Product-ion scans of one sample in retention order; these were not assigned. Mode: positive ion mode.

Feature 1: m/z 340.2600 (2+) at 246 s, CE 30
- STRONG [> 10 %]: 114.092,209.165,322.250,566.428
- WEAK [≤ 10 %]: 94.151,105.069,113.107,114.388,150.832,228.162,274.662,355.341,435.331,453.343,567.431

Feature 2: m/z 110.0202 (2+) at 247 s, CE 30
- STRONG [> 10 %]: 77.999,87.004,89.507,98.512,110.020,113.964,131.974
- WEAK [≤ 10 %]: 66.491,68.993,77.001,78.500,86.007,86.506,87.505,88.004,88.509,90.008,90.507,96.009,97.010,97.515,98.014,99.013,99.512,107.020,118.528,154.991

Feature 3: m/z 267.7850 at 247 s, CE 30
- STRONG [> 10 %]: 143.095,143.597,155.403,190.127,193.139,193.640,202.108

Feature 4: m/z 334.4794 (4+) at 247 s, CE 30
- STRONG [> 10 %]: 143.095,184.133,191.837,193.139,202.109,215.865,227.138,263.299,284.191,285.186,302.197,729.827,904.069

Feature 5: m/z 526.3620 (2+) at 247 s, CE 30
- STRONG [> 10 %]: 123.117,128.107,135.624,184.169,202.109,284.187,284.684,334.729,375.768,385.271,476.320,485.284,526.365,585.374,623.853,868.554,869.558

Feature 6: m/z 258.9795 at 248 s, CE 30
- STRONG [> 10 %]: 145.050,189.262,193.139,202.107

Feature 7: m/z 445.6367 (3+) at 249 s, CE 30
- STRONG [> 10 %]: 184.134,184.170,193.140,202.108,203.112,234.178,245.150,284.186,284.684,285.186,302.196,324.220,327.230,334.728,335.231,375.767,385.271,445.642,476.319,485.286,486.290,585.376,586.380,628.419
- WEAK [≤ 10 %]: 166.159,402.214,426.275,629.419

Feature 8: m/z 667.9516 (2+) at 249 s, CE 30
- STRONG [> 10 %]: 184.171,202.108,272.023,284.188,285.182,367.262,376.266,476.317,485.287,517.362,667.957,768.477,868.553,1151.759,1152.752

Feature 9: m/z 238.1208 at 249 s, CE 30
- STRONG [> 10 %]: 64.023,89.060,98.097,156.139,238.120

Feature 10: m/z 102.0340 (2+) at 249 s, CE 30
- STRONG [> 10 %]: 56.965,67.510,70.013,79.018,81.521,88.023,90.526,102.034
- WEAK [≤ 10 %]: 49.499,58.505,59.049,59.060,60.044,61.007,70.515,76.515,79.520,85.028,90.028,91.028,99.034,99.531,110.542,111.039,122.547

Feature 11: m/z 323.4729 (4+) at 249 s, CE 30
- STRONG [> 10 %]: 140.143,143.094,145.051,171.125,184.133,193.140,202.108,257.072,258.171,282.742,284.687,312.715,906.982,951.595

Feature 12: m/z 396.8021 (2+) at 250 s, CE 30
- STRONG [> 10 %]: 95.551,109.008,114.092,229.760,255.513,306.448,341.261,378.418

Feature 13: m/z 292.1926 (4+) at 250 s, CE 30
- STRONG [> 10 %]: 123.117,143.095,143.597,202.109,304.392,497.037,504.073,810.958,1157.064

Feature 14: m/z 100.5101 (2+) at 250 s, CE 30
- STRONG [> 10 %]: 59.061,60.045,70.013,79.018
- WEAK [≤ 10 %]: 55.780,57.501,90.526

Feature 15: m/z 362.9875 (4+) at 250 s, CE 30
- STRONG [> 10 %]: 160.889,193.139,199.659,202.107,216.123,237.673,639.578,819.805,967.565

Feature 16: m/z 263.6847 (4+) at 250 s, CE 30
- STRONG [> 10 %]: 123.117,153.767,154.737,186.616,193.140,202.109,324.219,1006.308

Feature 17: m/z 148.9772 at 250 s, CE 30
- STRONG [> 10 %]: 45.018,62.902,121.029,126.972

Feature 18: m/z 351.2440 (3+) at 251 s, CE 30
- STRONG [> 10 %]: 123.117,143.095,168.817,176.605,193.139,202.108,221.303,234.178,245.146,266.228,434.723,440.764

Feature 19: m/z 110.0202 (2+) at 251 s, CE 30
- STRONG [> 10 %]: 77.999,87.004,89.507,98.512,110.020,113.964,131.974
- WEAK [≤ 10 %]: 66.491,68.993,77.001,78.500,86.007,86.506,87.505,88.004,88.509,90.008,90.507,96.009,97.010,97.515,98.014,99.013,99.512,107.020,118.528,154.990

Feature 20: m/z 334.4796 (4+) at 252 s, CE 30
- STRONG [> 10 %]: 143.095,184.133,193.139,202.109,218.157,284.684,285.183,302.196,345.238

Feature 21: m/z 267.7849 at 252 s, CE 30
- STRONG [> 10 %]: 143.095,145.049,162.077,193.140,202.108

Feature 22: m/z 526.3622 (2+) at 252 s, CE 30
- STRONG [> 10 %]: 145.050,184.171,416.352,417.356,476.323,578.405,579.409,868.557
- WEAK [≤ 10 %]: 115.039,123.117,127.039,148.436,202.109,209.843,240.716,314.540,375.769,385.277,485.290,560.394

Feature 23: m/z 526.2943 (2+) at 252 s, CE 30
- STRONG [> 10 %]: 115.039,127.039,145.050,334.731,416.352,417.353,578.406,579.410
- WEAK [≤ 10 %]: 163.061,184.171,195.367,202.109,285.181,373.769,375.766,560.399,580.416,585.376,835.268,854.236,868.553,918.797

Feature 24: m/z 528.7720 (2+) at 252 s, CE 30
- STRONG [> 10 %]: 528.772
- WEAK [≤ 10 %]: 116.997,134.615,161.163,165.266,201.394,203.779,291.335,457.209,457.712,519.767,520.269,615.208,943.455

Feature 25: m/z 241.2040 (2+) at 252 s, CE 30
- STRONG [> 10 %]: 58.065,81.070,123.117,342.266,343.266
- WEAK [≤ 10 %]: 56.367,152.527,215.552,327.166

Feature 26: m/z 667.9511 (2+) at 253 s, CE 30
- STRONG [> 10 %]: 184.171,302.919,325.722,348.743,476.320,536.589,667.954,942.902,1218.047

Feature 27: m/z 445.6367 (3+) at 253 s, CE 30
- STRONG [> 10 %]: 164.506,184.134,184.170,202.108,234.180,284.186,325.327,334.731,335.228,381.511,485.282,585.374

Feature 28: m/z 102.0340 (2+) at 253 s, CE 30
- STRONG [> 10 %]: 56.965,67.510,70.013,79.018,88.023,90.526
- WEAK [≤ 10 %]: 49.500,58.505,59.060,60.044,61.008,70.514,76.515,79.520,81.521,85.029,88.525,91.028,99.034,99.531,102.034,123.161

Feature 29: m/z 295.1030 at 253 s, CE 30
- STRONG [> 10 %]: 69.077,98.033,169.873,201.840,253.881

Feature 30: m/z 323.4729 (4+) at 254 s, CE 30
- STRONG [> 10 %]: 140.144,143.094,143.124,163.527,171.126,193.139,202.108,258.169,284.186,284.686,485.285,1206.689

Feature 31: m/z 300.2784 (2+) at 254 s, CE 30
- STRONG [> 10 %]: 73.252,75.755,76.051,88.384,102.092,110.701,123.118,140.144,185.781,187.098,257.716,263.732,319.262,321.278,355.664,460.412,461.417,486.430

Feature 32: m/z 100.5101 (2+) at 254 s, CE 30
- STRONG [> 10 %]: 56.965,59.061,60.045,70.013,79.018
- WEAK [≤ 10 %]: 46.353,88.023,92.153,127.613

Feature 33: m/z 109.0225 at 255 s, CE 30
- STRONG [> 10 %]: 42.034,77.999,87.004
- WEAK [≤ 10 %]: 68.994,77.001,86.007,96.009,98.014

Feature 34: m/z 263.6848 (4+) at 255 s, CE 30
- STRONG [> 10 %]: 123.118,135.629,157.122,163.602,181.167

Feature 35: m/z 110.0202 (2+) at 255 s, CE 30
- STRONG [> 10 %]: 77.999,87.004,89.507,98.512,110.020,113.964,131.974
- WEAK [≤ 10 %]: 66.491,68.993,77.001,78.500,86.007,86.506,87.506,88.004,88.509,90.009,90.507,96.010,97.010,97.515,98.014,99.014,99.512,107.020,111.969,118.528,154.991

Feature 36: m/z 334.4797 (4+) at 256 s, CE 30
- STRONG [> 10 %]: 184.133,193.139,202.109,364.022,674.149

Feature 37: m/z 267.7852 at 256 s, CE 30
- STRONG [> 10 %]: 143.095,145.049,165.280,187.425,193.139,202.108,254.357

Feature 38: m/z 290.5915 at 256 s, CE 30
- STRONG [> 10 %]: 152.236,195.166,202.108,203.926,252.057

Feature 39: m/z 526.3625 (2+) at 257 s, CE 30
- STRONG [> 10 %]: 239.648,323.740

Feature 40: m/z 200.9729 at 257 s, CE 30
- STRONG [> 10 %]: 57.070,58.065,101.987,114.972,155.886

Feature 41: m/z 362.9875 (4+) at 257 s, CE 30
- STRONG [> 10 %]: 174.336,184.133,202.106,216.124

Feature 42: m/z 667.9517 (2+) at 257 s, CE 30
- STRONG [> 10 %]: 184.170,202.108,293.883,331.592,385.269,476.323,517.359,567.377,1151.728,1152.740

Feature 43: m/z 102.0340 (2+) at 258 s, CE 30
- STRONG [> 10 %]: 56.965,67.510,70.013,79.018,88.023,90.526
- WEAK [≤ 10 %]: 56.050,58.505,59.060,60.045,61.008,70.515,76.515,79.520,81.521,85.029,99.034,99.531,102.034

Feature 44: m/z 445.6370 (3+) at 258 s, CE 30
- STRONG [> 10 %]: 201.551,202.108,347.804,585.377,714.366,1259.081

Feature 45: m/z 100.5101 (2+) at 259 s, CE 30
- STRONG [> 10 %]: 59.060,60.045,79.018,90.527
- WEAK [≤ 10 %]: 70.013,74.271

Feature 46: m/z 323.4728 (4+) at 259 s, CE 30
- STRONG [> 10 %]: 202.109,222.470,597.468

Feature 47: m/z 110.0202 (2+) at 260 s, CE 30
- STRONG [> 10 %]: 77.999,87.004,89.507,98.512,110.020,113.964,131.974
- WEAK [≤ 10 %]: 66.491,67.054,68.993,77.001,78.500,86.006,86.506,87.505,88.004,88.509,90.008,90.507,96.009,97.010,97.515,98.014,99.014,99.512,107.020,118.528,154.990

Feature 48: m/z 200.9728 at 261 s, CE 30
- STRONG [> 10 %]: 56.298,84.542,102.091,114.971,115.459

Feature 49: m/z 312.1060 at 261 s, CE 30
- STRONG [> 10 %]: 54.988,279.962,280.078,312.107

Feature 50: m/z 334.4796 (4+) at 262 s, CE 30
- STRONG [> 10 %]: 193.139,202.109,285.186,373.154

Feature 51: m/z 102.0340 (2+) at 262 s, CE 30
- STRONG [> 10 %]: 56.965,59.060,67.510,70.013,79.018,81.521,88.023,90.526,99.531,102.034
- WEAK [≤ 10 %]: 56.050,58.505,60.045,61.008,76.515,79.520,85.029,90.028,91.028,97.991,99.034,110.542,111.039,122.547

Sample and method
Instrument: Thermo Orbitrap Exploris 120
Sample: method: positive ion mode; strain: isolate A40; material: sterilized milk culture; treatment: psychrophilic isolate inoculated, 6.5 C for 10 days; group: psychrophile; chromatography: Reversed phase; ACQUITY UPLC HSS T3 (150 x 2.1mm,1.8um)
Project: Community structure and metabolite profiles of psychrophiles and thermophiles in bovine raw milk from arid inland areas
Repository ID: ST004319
